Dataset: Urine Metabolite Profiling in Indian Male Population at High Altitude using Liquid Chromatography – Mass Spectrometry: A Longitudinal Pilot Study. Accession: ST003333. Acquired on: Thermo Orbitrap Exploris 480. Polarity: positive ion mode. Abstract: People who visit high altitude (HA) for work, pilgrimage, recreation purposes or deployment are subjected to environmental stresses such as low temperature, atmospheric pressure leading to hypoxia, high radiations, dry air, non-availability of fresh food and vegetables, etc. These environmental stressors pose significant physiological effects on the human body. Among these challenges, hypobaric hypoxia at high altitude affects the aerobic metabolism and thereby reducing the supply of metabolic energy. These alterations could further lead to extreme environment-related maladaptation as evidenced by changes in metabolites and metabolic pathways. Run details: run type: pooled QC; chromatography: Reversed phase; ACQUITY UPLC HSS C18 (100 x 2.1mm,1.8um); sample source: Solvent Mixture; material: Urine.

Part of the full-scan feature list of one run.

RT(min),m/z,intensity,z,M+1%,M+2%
1.39,529.1337,1.5e7,1,22,-
1.39,256.0931,1.1e7,1,16,7
1.39,182.1290,1.0e7,-,-,-
1.39,150.0915,7.9e6,-,-,-
1.39,168.1021,6.1e6,-,-,-
1.39,314.0921,3.5e6,-,-,-
1.39,123.0440,3.5e6,-,-,-
1.39,370.1726,2.6e6,-,-,-
1.39,639.1195,2.5e6,-,-,-
1.39,306.1550,2.4e6,-,-,-
1.39,226.1077,2.3e6,-,-,-
1.39,122.0272,2.2e6,-,-,-
1.39,209.0637,2.0e6,-,-,-
1.41,159.1494,1.8e7,1,10,-
1.41,190.0535,1.7e7,-,-,-
1.41,503.1508,7.9e6,-,-,-
1.41,229.1186,7.8e6,1,12,-
1.41,176.0919,5.4e6,-,-,-
1.41,512.1552,4.9e6,1,21,-
1.41,797.1779,2.8e6,-,-,-
1.41,443.0973,2.5e6,-,-,-
1.41,429.1332,2.3e6,-,-,-
1.41,142.1228,2.2e6,-,-,-
1.42,274.1037,7.0e6,1,15,-
1.42,245.1611,6.6e6,-,-,-
1.42,542.1874,5.4e6,1,28,-
1.42,136.0619,4.6e6,-,-,-
1.42,771.1950,3.9e6,-,-,-
1.42,271.0927,3.3e6,-,-,-
1.42,371.1680,3.2e6,-,-,-
1.42,164.0741,3.1e6,-,-,-
1.42,286.0925,2.7e6,-,-,-
1.42,486.1727,2.6e6,-,-,-
1.42,241.1298,2.0e6,-,-,-
1.44,147.0442,1.2e7,1,10,-
1.44,123.0442,9.9e6,1,8,-
1.44,119.0492,9.0e6,1,9,-
1.44,427.1942,8.7e6,-,-,-
1.44,502.1562,8.2e6,1,20,-
1.44,142.0976,6.3e6,-,-,-
1.44,171.0897,6.2e6,-,-,-
1.44,187.1443,4.8e6,-,-,-
1.44,171.1130,4.6e6,-,-,-
1.44,470.1300,4.3e6,1,34,-
1.44,283.1516,4.2e6,-,-,-
1.44,339.1780,3.7e6,-,-,-
1.44,261.1448,3.1e6,-,-,-
1.44,745.2123,2.9e6,1,28,-
1.44,361.2086,2.6e6,-,-,-
1.44,564.1386,2.4e6,1,47,-
1.44,123.0918,2.1e6,-,-,-
1.44,269.1499,2.1e6,-,-,-
1.45,138.0915,8.4e6,-,-,-
1.45,172.1082,7.0e6,-,-,-
1.45,316.0965,5.9e6,-,-,-
1.45,185.0922,5.8e6,-,-,-
1.45,206.1025,3.7e6,-,-,-
1.45,440.1670,3.5e6,-,-,-
1.45,301.0856,3.4e6,-,-,-
1.45,601.1994,3.0e6,1,32,-
1.45,319.0663,2.8e6,-,-,-
1.45,174.1127,2.3e6,-,-,-
1.47,180.0882,6.2e6,-,-,-
1.47,362.1022,4.6e6,1,19,-
1.47,156.0656,3.5e6,-,-,-
1.47,158.0926,2.5e6,-,-,-
1.47,105.0369,2.0e6,-,-,-
1.47,234.1338,1.9e6,-,-,-
1.49,277.0856,1.1e7,1,13,-
1.49,420.1255,7.3e6,-,-,-
1.49,112.0870,6.1e6,-,-,-
1.49,215.1028,5.3e6,-,-,-
1.49,169.0353,4.9e6,-,-,-
1.49,259.0927,4.3e6,-,-,-
1.49,285.1019,3.3e6,-,-,-
1.50,156.0657,7.8e6,1,11,-
1.50,283.1404,5.0e6,1,12,-
1.50,175.1209,3.3e6,-,-,-
1.50,154.0864,3.1e6,-,-,-
1.50,272.1132,2.8e6,-,-,-
1.50,190.1076,2.5e6,-,-,-
1.50,192.0691,2.3e6,-,-,-
1.52,238.1553,1.5e7,1,14,-
1.52,199.0828,1.3e7,-,-,-
1.52,171.0878,1.2e7,1,5,-
1.52,263.1142,5.1e6,-,-,-
1.52,252.0904,4.9e6,1,11,-
1.52,152.0569,3.0e6,-,-,-
1.52,191.1029,3.0e6,-,-,-
1.52,322.0853,2.7e6,-,-,-
1.52,190.0171,2.4e6,-,-,-
1.52,358.1613,2.4e6,-,-,-
1.52,284.0994,2.1e6,-,-,-
1.52,102.0551,2.0e6,-,-,-
1.52,241.0567,2.0e6,-,-,-
1.54,145.0497,6.9e6,-,-,-
1.54,180.0657,3.8e6,-,-,-
1.54,347.1930,3.1e6,-,-,-
1.54,115.0391,2.1e6,-,-,-
1.54,220.0818,2.1e6,-,-,-
1.55,237.0873,1.6e7,1,10,-
1.55,341.0840,3.5e6,1,12,-
1.55,146.0602,2.6e6,-,-,-
1.55,261.0909,2.2e6,-,-,-
1.57,169.1337,1.4e7,1,10,-
1.57,266.0696,9.4e6,1,11,-
1.57,227.1394,8.8e6,-,-,-
1.57,259.0750,2.5e6,-,-,-
1.58,234.0433,1.6e7,1,17,8
1.58,297.0577,4.9e6,-,-,-
1.58,267.1343,4.1e6,-,-,-
1.58,448.1568,3.7e6,1,20,-
1.58,246.0976,3.3e6,-,-,-
1.58,261.0543,2.5e6,-,-,-
1.60,393.1332,5.6e6,1,19,-
1.60,245.1135,3.1e6,-,-,-
1.60,235.0750,3.1e6,-,-,-
1.60,452.1771,2.4e6,1,26,-
1.62,415.1177,1.0e7,1,17,-
1.62,195.0767,9.8e6,1,9,-
1.62,154.0864,8.8e6,1,10,-
1.62,212.1033,7.3e6,-,-,-
1.62,137.0599,6.2e6,1,8,-
1.62,217.0168,5.9e6,1,8,-
1.62,226.1553,5.8e6,-,-,-
1.62,495.0746,5.3e6,1,18,-
1.62,365.1384,3.6e6,-,-,-
1.62,203.1029,3.4e6,-,-,-
1.62,294.1551,3.3e6,1,20,-
1.62,387.1235,2.4e6,-,-,-
1.62,654.1637,2.2e6,1,40,-
1.62,276.1445,2.0e6,-,-,-
1.63,151.0616,2.0e7,1,5,-
1.63,386.1135,1.0e7,1,12,4
1.63,218.0484,7.9e6,1,8,-
1.63,479.0797,5.7e6,1,12,-
1.63,647.1442,3.9e6,1,43,-
1.63,676.1483,3.3e6,-,-,-
1.63,322.0708,3.0e6,-,-,-
1.63,756.1050,2.3e6,1,30,-
1.63,121.0649,2.2e6,-,-,-
1.63,1034.1627,2.2e6,1,49,34
1.65,784.1001,4.3e6,1,32,18
1.65,250.0747,4.1e6,1,15,-
1.65,270.0976,2.0e6,-,-,-
1.66,160.0970,1.4e7,1,8,-
1.66,156.1133,9.0e6,1,9,-
1.66,216.0328,7.3e6,1,11,-
1.66,165.0548,6.2e6,-,-,-
1.66,179.0375,5.6e6,-,-,-
1.66,230.1138,5.2e6,-,-,-
1.66,284.0203,4.4e6,-,-,-
1.66,332.0915,3.9e6,-,-,-
1.66,175.1209,3.8e6,1,11,-
1.66,142.0864,3.7e6,-,-,-
1.66,1062.1573,2.7e6,1,45,28
1.68,100.0758,5.6e6,-,-,-
1.68,104.0707,5.4e6,-,-,-
1.68,242.1139,3.7e6,1,12,-
1.68,327.1555,2.0e6,-,-,-
1.70,128.0708,1.6e7,1,7,-
1.70,233.1135,1.2e7,1,11,-
1.70,168.0633,8.9e6,-,-,-
1.70,166.0977,5.2e6,-,-,-
1.70,283.1405,4.9e6,1,15,-
1.70,502.1563,4.7e6,1,29,-
1.70,168.0882,3.9e6,-,-,-
1.70,188.0920,3.1e6,-,-,-
1.70,154.0501,2.9e6,-,-,-
1.71,321.0820,1.7e7,-,-,-
1.71,145.0497,1.6e7,1,7,-
1.71,170.0926,9.3e6,1,11,-
1.71,210.0764,6.9e6,-,-,-
1.71,582.1130,5.5e6,1,21,-
1.71,343.0640,5.0e6,1,14,-
1.71,137.0459,4.5e6,-,-,-
1.71,170.0814,3.1e6,-,-,-
1.71,316.1143,2.2e6,-,-,-
1.73,347.1566,1.8e7,1,15,-
1.73,175.1079,1.5e7,1,9,-
1.73,375.2244,3.5e6,-,-,-
1.73,152.0569,2.9e6,-,-,-
1.73,284.0993,2.8e6,-,-,-
1.73,384.1884,2.0e6,-,-,-
1.75,218.1389,1.7e7,-,-,-
1.75,112.0758,1.4e7,-,-,-
1.75,398.1928,3.3e6,1,18,-
1.76,148.0510,1.5e7,1,7,5
1.76,119.0162,1.3e7,-,-,-
1.76,270.1564,6.3e6,-,-,-
1.76,484.1491,4.2e6,1,22,-
1.76,149.0268,2.8e6,-,-,-
1.76,591.0911,2.1e6,1,33,-
1.76,148.0470,2.1e6,-,-,-
1.76,169.0353,2.0e6,-,-,-
1.78,175.1079,1.9e7,1,6,-
1.78,157.0973,1.5e7,1,9,-
1.78,433.2300,1.1e7,1,23,-
1.78,255.0745,7.1e6,1,12,-
1.78,330.1776,7.0e6,1,13,-
